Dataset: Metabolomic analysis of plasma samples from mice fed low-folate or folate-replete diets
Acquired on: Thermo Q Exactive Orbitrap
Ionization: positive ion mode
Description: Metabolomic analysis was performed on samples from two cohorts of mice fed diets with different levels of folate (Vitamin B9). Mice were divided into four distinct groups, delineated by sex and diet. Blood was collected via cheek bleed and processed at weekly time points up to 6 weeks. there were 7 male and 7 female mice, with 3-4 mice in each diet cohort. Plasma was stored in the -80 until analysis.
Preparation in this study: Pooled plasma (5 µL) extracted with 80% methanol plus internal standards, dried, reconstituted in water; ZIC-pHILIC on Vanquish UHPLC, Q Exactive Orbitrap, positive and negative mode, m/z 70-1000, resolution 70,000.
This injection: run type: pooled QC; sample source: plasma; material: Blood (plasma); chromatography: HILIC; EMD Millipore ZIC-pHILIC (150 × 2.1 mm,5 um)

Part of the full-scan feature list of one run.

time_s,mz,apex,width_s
302,152.107,7.2e4,30
302,107.049,7.0e4,13
302,254.091,5.2e4,7
302,406.222,5.1e4,65
302,304.248,4.9e4,25
302,141.102,4.3e4,10
302,303.903,4.2e4,13
303,229.155,2.1e5,29
303,190.086,1.3e5,29
303,120.085,1.1e5,19
303,813.682,8.0e4,31
303,380.173,8.0e4,86
303,137.071,6.7e4,6
303,280.121,4.4e4,6
303,255.232,4.0e4,10
303,308.196,3.9e4,12
304,210.050,1.9e5,20
304,401.247,9.7e4,112
304,275.164,7.4e4,35
304,90.055,6.1e4,72
304,166.031,5.1e4,8
304,120.047,4.9e4,11
304,318.170,4.7e4,12
304,596.877,4.4e4,19
304,663.453,4.4e4,33
305,140.082,1.6e5,67
305,223.096,8.1e4,42
305,152.082,8.1e4,33
305,154.098,7.2e4,12
305,288.144,6.6e4,51
305,178.118,6.2e4,7
305,133.101,6.1e4,18
305,73.076,5.7e4,24
305,170.093,4.7e4,13
305,154.061,4.1e4,7
307,215.094,2.2e5,201
307,141.066,1.5e5,28
307,166.143,1.0e5,23
307,199.116,7.2e4,13
307,165.076,6.3e4,13
307,558.323,5.6e4,18
307,197.129,3.7e4,18
308,125.060,2.2e5,27
308,212.116,7.1e4,28
308,119.069,6.5e4,12
308,266.139,5.9e4,14
308,254.140,5.8e4,76
308,295.165,5.4e4,22
308,124.112,5.2e4,29
308,248.150,4.5e4,34
308,177.128,4.2e4,12
309,212.015,1.9e5,28
309,212.112,9.9e4,29
309,394.189,9.8e4,29
310,318.300,6.5e4,10
310,184.133,4.7e4,11
310,287.221,4.6e4,14
310,193.122,4.2e4,16
311,145.986,2.3e5,379
311,212.081,2.1e5,42
311,124.076,7.5e4,28
311,196.170,5.9e4,28
311,388.196,4.6e4,17
311,850.781,4.4e4,18
311,150.066,3.7e4,13
313,160.097,1.4e5,43
313,278.903,6.4e4,97
313,179.107,6.1e4,11
313,315.253,5.9e4,25
313,145.979,4.8e4,31
313,211.144,4.6e4,10
313,789.616,4.3e4,6
313,301.139,4.1e4,11
314,212.109,1.8e5,25
314,280.162,1.3e5,16
314,422.184,6.2e4,22
314,153.128,5.7e4,25
314,89.079,4.4e4,7
314,299.160,4.3e4,13
314,318.939,4.3e4,21
315,189.073,1.9e5,21
315,262.144,7.1e4,80
315,280.121,5.0e4,16
315,188.129,5.0e4,14
315,300.144,4.2e4,17
316,71.086,5.6e4,17
317,518.901,7.4e4,165
317,200.128,6.3e4,58
317,242.158,4.8e4,16
319,212.174,1.5e5,21
319,227.200,5.9e4,22
319,189.123,5.4e4,70
319,182.093,4.7e4,24
320,237.123,8.9e4,18
320,130.032,6.0e4,130
320,147.102,5.4e4,41
320,312.128,5.2e4,7
320,194.137,5.1e4,24
320,170.081,4.7e4,8
320,155.118,4.4e4,30
